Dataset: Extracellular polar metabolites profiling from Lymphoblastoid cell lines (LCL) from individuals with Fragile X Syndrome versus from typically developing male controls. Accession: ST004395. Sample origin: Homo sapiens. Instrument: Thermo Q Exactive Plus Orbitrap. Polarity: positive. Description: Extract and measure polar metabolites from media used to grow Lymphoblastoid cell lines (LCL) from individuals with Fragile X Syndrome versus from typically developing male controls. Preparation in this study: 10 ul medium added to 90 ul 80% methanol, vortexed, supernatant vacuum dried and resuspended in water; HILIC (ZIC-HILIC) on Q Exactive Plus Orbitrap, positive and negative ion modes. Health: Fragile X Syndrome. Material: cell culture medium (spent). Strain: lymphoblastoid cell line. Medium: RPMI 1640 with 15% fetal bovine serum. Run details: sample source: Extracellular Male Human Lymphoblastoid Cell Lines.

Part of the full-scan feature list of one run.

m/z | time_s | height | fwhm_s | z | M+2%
284.869 | 664 | 7.9e4 | 10 | - | -
174.149 | 664 | 4.3e4 | 26 | - | -
182.081 | 664 | 4.3e4 | 7 | - | -
314.268 | 664 | 3.2e4 | 53 | - | -
195.113 | 664 | 2.2e4 | 26 | - | -
120.066 | 664 | 2.1e4 | 18 | - | -
114.066 | 665 | 3.5e5 | 7 | - | -
175.119 | 665 | 2.7e5 | 6 | - | -
148.060 | 665 | 2.2e5 | 7 | - | -
164.128 | 665 | 1.7e5 | 22 | - | -
162.112 | 665 | 1.4e5 | 6 | - | -
262.897 | 665 | 6.1e4 | 9 | - | -
133.061 | 665 | 5.9e4 | 6 | - | -
291.976 | 665 | 5.7e4 | 20 | - | -
284.879 | 665 | 5.0e4 | 10 | - | -
102.055 | 665 | 4.7e4 | 64 | - | -
180.894 | 665 | 3.5e4 | 6 | - | -
159.076 | 665 | 2.9e4 | 45 | - | -
525.473 | 665 | 2.8e4 | 10 | - | -
158.081 | 665 | 2.7e4 | 25 | - | -
150.112 | 665 | 2.4e4 | 10 | - | -
184.133 | 665 | 2.1e4 | 20 | - | -
331.007 | 667 | 9.3e4 | 19 | - | -
150.128 | 667 | 2.2e4 | 23 | - | -
373.321 | 667 | 2.2e4 | 19 | - | -
206.067 | 667 | 2.2e4 | 10 | - | -
209.154 | 667 | 2.1e4 | 16 | - | -
278.909 | 667 | 1.9e4 | 16 | - | -
289.980 | 668 | 1.5e5 | 16 | - | -
333.002 | 668 | 3.6e4 | 20 | - | -
387.956 | 668 | 2.6e4 | 13 | - | -
236.998 | 670 | 1.2e5 | 16 | - | -
300.891 | 670 | 4.7e4 | 18 | - | -
311.962 | 670 | 4.7e4 | 10 | - | -
238.952 | 670 | 4.0e4 | 19 | - | -
216.878 | 670 | 3.3e4 | 12 | - | -
258.939 | 670 | 3.3e4 | 15 | - | -
298.187 | 670 | 2.9e4 | 9 | - | -
167.118 | 670 | 2.7e4 | 25 | - | -
122.006 | 670 | 2.5e4 | 13 | - | -
201.160 | 670 | 2.1e4 | 9 | - | -
284.888 | 671 | 3.7e4 | 13 | - | -
166.064 | 671 | 3.4e4 | 32 | - | -
218.984 | 671 | 3.0e4 | 18 | - | -
164.107 | 671 | 3.0e4 | 31 | - | -
303.921 | 671 | 2.4e4 | 7 | - | -
112.040 | 671 | 2.1e4 | 15 | - | -
136.112 | 671 | 2.0e4 | 13 | - | -
164.930 | 673 | 3.3e5 | 20 | - | -
203.006 | 673 | 9.0e4 | 18 | - | -
124.041 | 673 | 5.7e4 | 70 | - | -
130.032 | 673 | 3.3e4 | 39 | - | -
382.865 | 673 | 3.0e4 | 15 | - | -
124.938 | 673 | 3.0e4 | 18 | - | -
113.060 | 673 | 2.9e4 | 69 | - | -
154.922 | 673 | 2.5e4 | 10 | - | -
200.013 | 673 | 2.4e4 | 9 | - | -
178.159 | 673 | 2.2e4 | 12 | - | -
200.164 | 673 | 2.1e4 | 10 | - | -
106.053 | 673 | 2.0e4 | 18 | - | -
126.074 | 673 | 1.9e4 | 16 | - | -
220.925 | 674 | 9.1e4 | 28 | - | -
186.912 | 674 | 8.2e4 | 15 | - | -
236.957 | 674 | 7.6e4 | 19 | - | -
237.955 | 674 | 6.6e4 | 16 | - | -
201.972 | 674 | 3.9e4 | 12 | - | -
322.873 | 674 | 3.4e4 | 12 | - | -
226.904 | 674 | 3.4e4 | 13 | - | -
124.044 | 674 | 3.4e4 | 19 | - | -
154.912 | 674 | 2.6e4 | 9 | - | -
222.920 | 674 | 2.3e4 | 7 | - | -
262.907 | 675 | 1.3e5 | 73 | - | -
144.927 | 675 | 5.8e4 | 23 | - | -
403.425 | 675 | 3.1e4 | 22 | - | -
153.091 | 675 | 3.0e4 | 19 | - | -
232.169 | 675 | 2.5e4 | 22 | - | -
244.896 | 675 | 2.5e4 | 9 | - | -
184.169 | 675 | 2.4e4 | 23 | - | -
165.068 | 675 | 2.1e4 | 13 | - | -
223.954 | 677 | 3.0e4 | 15 | - | -
160.152 | 677 | 3.0e4 | 13 | - | -
89.073 | 677 | 2.1e4 | 15 | - | -
138.055 | 678 | 1.8e5 | 31 | - | -
354.035 | 678 | 2.4e4 | 20 | - | -
340.884 | 678 | 2.4e4 | 16 | - | -
760.218 | 678 | 2.3e4 | 10 | - | -
319.001 | 680 | 3.7e4 | 7 | - | -
204.087 | 681 | 1.3e5 | 91 | - | -
121.029 | 681 | 9.1e4 | 66 | - | -
275.095 | 681 | 9.0e4 | 41 | - | -
367.142 | 681 | 2.4e4 | 39 | - | -
657.234 | 683 | 3.7e5 | 51 | 1 | -
308.975 | 683 | 5.1e4 | 15 | - | -
151.039 | 683 | 2.9e4 | 34 | - | -
197.044 | 683 | 2.6e4 | 28 | - | -
286.993 | 684 | 4.6e4 | 12 | - | -
229.009 | 684 | 3.9e4 | 35 | - | -
181.014 | 684 | 2.8e4 | 29 | - | -
181.122 | 684 | 2.3e4 | 25 | - | -
158.992 | 684 | 2.1e4 | 18 | - | -
182.081 | 684 | 1.8e4 | 15 | - | -
90.092 | 686 | 3.4e5 | 13 | - | -
116.065 | 686 | 1.1e5 | 23 | - | -
186.076 | 686 | 6.3e4 | 66 | - | -
133.089 | 686 | 6.1e4 | 16 | - | -
117.067 | 686 | 5.7e4 | 9 | - | -
416.978 | 686 | 5.1e4 | 32 | - | -
373.014 | 686 | 4.6e4 | 29 | - | -
502.316 | 686 | 3.8e4 | 42 | - | -
454.155 | 686 | 3.8e4 | 28 | - | -
432.981 | 686 | 3.0e4 | 29 | - | -
663.452 | 686 | 2.8e4 | 32 | - | -
121.101 | 686 | 1.8e4 | 12 | - | -
292.102 | 687 | 3.1e5 | 42 | 1 | -
275.037 | 687 | 1.6e5 | 25 | - | -
133.091 | 687 | 1.5e5 | 12 | - | -
309.138 | 687 | 6.6e4 | 16 | - | -
145.097 | 687 | 5.2e4 | 85 | - | -
233.149 | 687 | 4.3e4 | 19 | - | -
948.326 | 687 | 2.4e4 | 12 | - | -
163.108 | 689 | 8.3e4 | 19 | - | -
196.093 | 689 | 6.9e4 | 25 | - | -
115.082 | 689 | 5.5e4 | 10 | - | -
344.086 | 689 | 4.4e4 | 20 | - | -
354.205 | 689 | 4.3e4 | 19 | - | -
253.043 | 689 | 2.6e4 | 28 | - | -
190.157 | 689 | 2.4e4 | 15 | - | -
137.082 | 689 | 2.0e4 | 10 | - | -
343.088 | 690 | 1.7e5 | 17 | - | -
265.187 | 690 | 1.6e5 | 19 | - | -
98.060 | 690 | 1.3e5 | 28 | - | -
314.084 | 690 | 1.0e5 | 54 | - | -
287.156 | 690 | 6.8e4 | 19 | - | -
407.115 | 690 | 5.7e4 | 20 | - | -
497.160 | 690 | 5.5e4 | 15 | - | -
394.996 | 690 | 5.3e4 | 26 | - | -
193.035 | 690 | 4.8e4 | 17 | - | -
231.041 | 690 | 3.9e4 | 26 | - | -
474.312 | 690 | 3.1e4 | 29 | - | -
192.138 | 690 | 2.7e4 | 31 | - | -
168.123 | 690 | 2.2e4 | 15 | - | -
252.144 | 690 | 1.8e4 | 9 | - | -
321.106 | 692 | 2.3e5 | 19 | - | -
366.139 | 692 | 1.7e5 | 51 | - | -
186.053 | 692 | 1.3e5 | 20 | - | -
323.101 | 692 | 1.0e5 | 15 | - | -
344.185 | 692 | 9.0e4 | 19 | - | -
142.086 | 692 | 8.8e4 | 58 | - | -
345.083 | 692 | 7.2e4 | 19 | - | -
441.066 | 692 | 6.1e4 | 17 | - | -
256.081 | 692 | 3.5e4 | 63 | - | -
313.175 | 692 | 3.3e4 | 77 | - | -
429.096 | 692 | 2.6e4 | 16 | - | -
167.118 | 692 | 2.4e4 | 13 | - | -
134.094 | 693 | 2.1e5 | 17 | - | -
157.097 | 693 | 8.6e4 | 20 | - | -
221.149 | 693 | 6.1e4 | 16 | - | -
188.049 | 693 | 5.3e4 | 23 | - | -
451.091 | 693 | 5.2e4 | 25 | - | -
287.169 | 693 | 4.7e4 | 19 | - | -
145.027 | 693 | 4.3e4 | 25 | - | -
178.058 | 693 | 3.7e4 | 38 | - | -
659.239 | 693 | 3.3e4 | 36 | - | -
385.145 | 693 | 3.2e4 | 10 | - | -
215.158 | 693 | 3.0e4 | 41 | - | -
87.100 | 693 | 2.9e4 | 53 | - | -
174.131 | 693 | 2.4e4 | 31 | - | -
160.060 | 693 | 2.4e4 | 12 | - | -
331.132 | 694 | 2.0e5 | 20 | - | -
230.043 | 694 | 1.2e5 | 22 | - | -
322.103 | 694 | 8.0e4 | 15 | - | -
116.078 | 694 | 5.7e4 | 10 | - | -
385.133 | 694 | 4.5e4 | 17 | - | -
116.030 | 694 | 3.6e4 | 19 | - | -
116.062 | 694 | 3.4e4 | 13 | - | -
188.129 | 694 | 3.2e4 | 7 | - | -
463.209 | 694 | 3.0e4 | 7 | - | -
191.139 | 696 | 3.1e5 | 16 | 1 | -
297.019 | 696 | 1.6e5 | 31 | - | -
117.068 | 696 | 1.0e5 | 16 | - | -
133.105 | 696 | 7.3e4 | 15 | - | -
463.047 | 696 | 6.7e4 | 13 | - | -
169.017 | 696 | 5.6e4 | 23 | - | -
485.204 | 696 | 4.3e4 | 16 | - | -
117.077 | 696 | 3.5e4 | 19 | - | -
309.150 | 696 | 2.8e4 | 15 | - | -
120.066 | 696 | 2.7e4 | 15 | - | -
206.067 | 696 | 2.5e4 | 45 | - | -
230.007 | 696 | 2.4e4 | 23 | - | -
126.074 | 696 | 2.1e4 | 10 | - | -
171.053 | 697 | 8.5e4 | 22 | - | -
232.039 | 697 | 5.9e4 | 20 | - | -
177.007 | 697 | 5.4e4 | 26 | - | -
79.022 | 697 | 3.7e4 | 124 | - | -
162.076 | 699 | 3.8e4 | 86 | - | -
309.973 | 699 | 3.5e4 | 31 | - | -
371.125 | 699 | 2.7e4 | 15 | - | -
130.032 | 699 | 2.7e4 | 10 | - | -
186.185 | 699 | 2.2e4 | 9 | - | -
123.080 | 699 | 1.9e4 | 16 | - | -
217.053 | 702 | 1.1e5 | 22 | - | -
195.059 | 702 | 5.1e4 | 32 | - | -
365.105 | 702 | 4.0e4 | 61 | - | -
86.084 | 702 | 2.3e4 | 12 | - | -
319.001 | 703 | 3.2e4 | 20 | - | -
186.112 | 703 | 2.8e4 | 60 | - | -
235.051 | 703 | 2.6e4 | 16 | - | -
131.082 | 703 | 2.5e4 | 9 | - | -
137.071 | 705 | 3.2e4 | 32 | - | -
130.164 | 705 | 2.9e4 | 15 | - | -
158.992 | 705 | 2.0e4 | 10 | - | -
244.098 | 706 | 1.1e5 | 111 | - | -
330.957 | 706 | 2.8e4 | 18 | - | -
141.091 | 706 | 2.5e4 | 9 | - | -
388.121 | 708 | 4.9e4 | 79 | - | -
160.097 | 708 | 3.4e4 | 28 | - | -
373.321 | 708 | 3.3e4 | 10 | - | -
357.249 | 708 | 2.9e4 | 18 | - | -
172.112 | 708 | 2.7e4 | 22 | - | -
760.218 | 709 | 2.4e4 | 23 | - | -
174.112 | 709 | 2.2e4 | 12 | - | -
209.154 | 709 | 2.1e4 | 9 | - | -
189.134 | 710 | 3.6e5 | 22 | 1 | -
74.094 | 710 | 7.9e4 | 13 | - | -
89.073 | 710 | 3.0e4 | 13 | - | -
108.081 | 710 | 2.8e4 | 56 | - | -
129.139 | 710 | 2.8e4 | 25 | - | -
136.062 | 710 | 2.8e4 | 38 | - | -
124.938 | 710 | 2.5e4 | 7 | - | -
200.201 | 712 | 3.7e4 | 98 | - | -
113.112 | 712 | 2.7e4 | 18 | - | -
148.087 | 712 | 2.4e4 | 16 | - | -
144.102 | 713 | 1.8e5 | 19 | - | -
382.865 | 713 | 2.7e4 | 23 | - | -
205.118 | 715 | 3.6e4 | 16 | - | -
238.952 | 715 | 3.2e4 | 31 | - | -
283.025 | 715 | 3.2e4 | 22 | - | -
261.121 | 715 | 3.1e4 | 54 | - | -
709.513 | 715 | 2.6e4 | 31 | - | -
300.891 | 715 | 2.4e4 | 10 | - | -
234.879 | 715 | 2.4e4 | 9 | - | -
236.921 | 715 | 2.2e4 | 12 | - | -
188.139 | 716 | 4.0e4 | 16 | - | -
186.196 | 716 | 3.9e4 | 80 | - | -
131.090 | 716 | 3.2e4 | 16 | - | -
168.123 | 716 | 3.0e4 | 40 | - | -
234.185 | 716 | 2.7e4 | 82 | - | -
252.144 | 716 | 2.6e4 | 28 | - | -
155.047 | 716 | 2.6e4 | 23 | - | -
96.056 | 716 | 2.3e4 | 12 | - | -
205.092 | 718 | 4.6e4 | 15 | - | -
685.202 | 718 | 3.2e4 | 94 | - | -
121.040 | 718 | 2.1e4 | 16 | - | -
196.064 | 718 | 1.9e4 | 9 | - | -
143.118 | 719 | 3.8e4 | 83 | - | -
188.129 | 719 | 3.0e4 | 40 | - | -
168.138 | 719 | 2.5e4 | 15 | - | -
279.101 | 719 | 2.3e4 | 9 | - | -
81.058 | 719 | 2.3e4 | 13 | - | -
264.855 | 719 | 2.1e4 | 13 | - | -
184.170 | 719 | 2.0e4 | 13 | - | -
161.079 | 721 | 8.1e4 | 53 | - | -
122.006 | 721 | 3.7e4 | 70 | - | -
174.131 | 721 | 2.6e4 | 42 | - | -
200.012 | 721 | 2.5e4 | 25 | - | -
154.123 | 722 | 3.6e4 | 114 | - | -
236.149 | 722 | 2.4e4 | 18 | - | -
190.050 | 722 | 2.3e4 | 12 | - | -
137.946 | 722 | 2.0e4 | 12 | - | -
186.912 | 724 | 9.0e4 | 42 | - | -
222.920 | 724 | 3.1e4 | 29 | - | -
180.138 | 724 | 3.0e4 | 38 | - | -
170.154 | 724 | 2.3e4 | 9 | - | -
146.165 | 724 | 2.3e4 | 6 | - | -
184.133 | 724 | 2.3e4 | 18 | - | -
212.085 | 724 | 2.2e4 | 26 | - | -
89.079 | 725 | 2.8e5 | 61 | - | -
223.954 | 725 | 3.9e4 | 41 | - | -
242.907 | 725 | 3.8e4 | 40 | - | -
519.370 | 725 | 3.8e4 | 60 | - | -
130.154 | 725 | 3.7e4 | 51 | - | -
169.097 | 725 | 3.6e4 | 56 | - | -
201.972 | 725 | 3.5e4 | 38 | - | -
168.946 | 725 | 3.0e4 | 32 | - | -
144.927 | 727 | 9.5e4 | 50 | - | -
124.041 | 727 | 6.4e4 | 18 | - | -
226.904 | 727 | 5.0e4 | 40 | - | -
284.888 | 727 | 4.6e4 | 37 | - | -
107.967 | 727 | 4.1e4 | 73 | - | -
166.097 | 727 | 3.7e4 | 72 | - | -
183.975 | 727 | 3.7e4 | 80 | - | -
209.154 | 727 | 1.8e4 | 16 | - | -
285.200 | 728 | 3.5e4 | 77 | - | -
113.103 | 728 | 3.2e4 | 28 | - | -
126.077 | 728 | 3.0e4 | 13 | - | -
123.092 | 728 | 2.4e4 | 12 | - | -
160.181 | 728 | 2.3e4 | 35 | - | -
181.014 | 730 | 2.9e4 | 35 | - | -
107.061 | 730 | 2.5e4 | 19 | - | -
175.131 | 730 | 2.0e4 | 20 | - | -
202.107 | 731 | 2.8e4 | 19 | - | -
155.047 | 731 | 2.6e4 | 15 | - | -
164.930 | 732 | 3.4e5 | 48 | - | -
186.944 | 732 | 4.6e4 | 37 | - | -
358.233 | 732 | 4.2e4 | 53 | - | -
167.107 | 732 | 4.0e4 | 42 | - | -
154.923 | 732 | 3.7e4 | 42 | - | -
313.175 | 732 | 3.5e4 | 28 | - | -
130.164 | 732 | 3.2e4 | 23 | - | -
240.142 | 732 | 2.9e4 | 26 | - | -
215.158 | 732 | 2.8e4 | 23 | - | -
206.067 | 732 | 2.8e4 | 32 | - | -
205.086 | 732 | 2.6e4 | 50 | - | -
133.101 | 732 | 2.6e4 | 12 | - | -
237.955 | 734 | 5.2e4 | 48 | - | -
162.112 | 734 | 3.1e4 | 34 | - | -
120.972 | 734 | 3.0e4 | 38 | - | -
162.907 | 734 | 2.8e4 | 47 | - | -
224.881 | 734 | 2.7e4 | 25 | - | -
177.102 | 735 | 8.2e4 | 54 | - | -
234.918 | 735 | 4.6e4 | 37 | - | -
166.064 | 735 | 3.5e4 | 64 | - | -
155.920 | 735 | 3.1e4 | 34 | - | -
403.425 | 735 | 2.7e4 | 26 | - | -
502.316 | 735 | 2.5e4 | 15 | - | -
74.117 | 735 | 1.9e4 | 16 | - | -
236.957 | 737 | 7.3e4 | 45 | - | -
203.006 | 737 | 6.9e4 | 48 | - | -
141.051 | 737 | 5.0e4 | 80 | - | -
184.889 | 737 | 4.9e4 | 42 | - | -
347.142 | 737 | 4.0e4 | 18 | - | -
154.912 | 737 | 3.9e4 | 31 | - | -
190.097 | 737 | 3.7e4 | 40 | - | -
130.155 | 737 | 3.3e4 | 22 | - | -
215.175 | 737 | 3.1e4 | 19 | - | -
124.938 | 737 | 2.7e4 | 26 | - | -
132.981 | 737 | 2.7e4 | 9 | - | -
230.175 | 737 | 2.4e4 | 12 | - | -
174.112 | 737 | 2.3e4 | 16 | - | -
164.107 | 738 | 3.1e4 | 57 | - | -
340.267 | 738 | 2.6e4 | 13 | - | -
157.080 | 738 | 2.4e4 | 18 | - | -
280.162 | 738 | 2.0e4 | 9 | - | -
325.160 | 740 | 9.0e4 | 19 | - | -
180.904 | 740 | 4.3e4 | 80 | - | -
129.139 | 740 | 2.8e4 | 13 | - | -
274.910 | 740 | 2.7e4 | 23 | - | -
206.139 | 740 | 2.5e4 | 50 | - | -
258.939 | 741 | 3.8e4 | 44 | - | -
146.092 | 741 | 3.0e4 | 56 | - | -
133.134 | 741 | 2.8e4 | 15 | - | -
232.169 | 741 | 2.6e4 | 25 | - | -
487.213 | 743 | 5.7e4 | 19 | - | -
216.878 | 743 | 3.1e4 | 40 | - | -
186.112 | 743 | 3.0e4 | 35 | - | -
105.034 | 743 | 3.0e4 | 10 | - | -
168.138 | 743 | 3.0e4 | 19 | - | -
166.123 | 743 | 2.7e4 | 31 | - | -
102.067 | 743 | 2.7e4 | 18 | - | -
113.112 | 743 | 2.5e4 | 16 | - | -
157.170 | 743 | 2.3e4 | 19 | - | -
133.061 | 743 | 2.3e4 | 19 | - | -
124.041 | 744 | 6.1e4 | 18 | - | -
759.221 | 744 | 3.5e4 | 20 | - | -
87.045 | 744 | 3.3e4 | 142 | - | -
104.037 | 744 | 2.8e4 | 22 | - | -
152.100 | 744 | 2.7e4 | 12 | - | -
188.107 | 744 | 2.7e4 | 48 | - | -
111.021 | 744 | 2.4e4 | 15 | - | -
220.169 | 744 | 2.1e4 | 16 | - | -
103.087 | 746 | 5.3e4 | 87 | - | -
255.097 | 746 | 4.9e4 | 31 | - | -
186.149 | 746 | 2.9e4 | 10 | - | -
126.078 | 746 | 2.8e4 | 10 | - | -
113.103 | 746 | 2.6e4 | 10 | - | -
267.173 | 747 | 1.0e5 | 77 | - | -
132.077 | 749 | 5.8e4 | 54 | - | -
127.123 | 749 | 4.3e4 | 72 | - | -
150.027 | 749 | 3.6e4 | 112 | - | -
209.154 | 749 | 2.4e4 | 12 | - | -
189.134 | 750 | 1.8e5 | 16 | - | -
124.041 | 750 | 5.9e4 | 12 | - | -
215.158 | 750 | 3.2e4 | 23 | - | -
214.099 | 750 | 2.9e4 | 23 | - | -
231.069 | 751 | 1.4e5 | 26 | - | -
147.107 | 751 | 8.2e4 | 7 | - | -
130.080 | 751 | 5.8e4 | 16 | - | -
169.133 | 751 | 4.2e4 | 92 | - | -
121.076 | 751 | 2.1e4 | 9 | - | -
210.109 | 753 | 5.2e4 | 23 | - | -
204.134 | 753 | 4.6e4 | 12 | - | -
365.105 | 753 | 4.6e4 | 32 | - | -
137.071 | 753 | 4.4e4 | 80 | - | -
333.017 | 753 | 4.4e4 | 28 | - | -
147.103 | 753 | 3.3e4 | 9 | - | -
178.086 | 753 | 3.2e4 | 29 | - | -
141.113 | 753 | 3.1e4 | 37 | - | -
289.041 | 753 | 3.0e4 | 16 | - | -
236.073 | 753 | 3.0e4 | 9 | - | -
153.091 | 753 | 2.6e4 | 28 | - | -
